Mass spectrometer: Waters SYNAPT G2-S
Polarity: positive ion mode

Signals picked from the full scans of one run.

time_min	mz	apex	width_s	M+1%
6.67	173.078	2.5e2	14	-
6.67	705.128	2.3e2	8	-
6.69	551.624	5.0e2	18	-
6.69	801.236	4.4e2	8	-
6.69	394.435	2.2e2	10	-
6.69	542.558	2.0e2	41	-
6.71	503.099	2.9e2	15	-
6.71	136.060	2.0e2	21	-
6.71	363.366	1.9e2	54	-
6.72	415.032	3.6e2	10	-
6.72	552.261	3.2e2	9	-
6.72	471.176	2.4e2	28	-
6.72	815.322	2.3e2	9	-
6.72	449.195	2.2e2	5	-
6.75	176.101	5.0e2	7	-
6.75	659.222	5.0e2	15	35
6.75	536.158	4.7e2	29	-
6.75	348.321	3.2e2	31	-
6.75	335.337	2.9e2	11	-
6.75	240.228	2.6e2	15	-
6.75	424.196	2.4e2	33	-
6.75	241.264	2.1e2	5	-
6.75	155.068	2.1e2	16	-
6.75	217.100	2.0e2	14	-
6.75	763.190	2.0e2	9	-
6.77	156.147	2.5e2	21	-
6.79	835.242	5.3e2	11	-
6.79	230.139	2.3e2	22	-
6.79	782.141	2.2e2	32	-
6.80	528.504	2.8e2	20	52
6.82	620.282	2.5e2	30	-
6.82	165.111	2.5e2	16	-
6.82	199.177	2.0e2	13	-
6.84	315.080	5.5e2	26	-
6.84	139.121	2.4e2	9	-
6.84	416.030	2.2e2	15	-
6.84	811.360	2.0e2	15	-
6.84	261.125	1.9e2	8	-
6.86	439.171	3.4e2	15	-
6.86	149.024	2.7e2	17	-
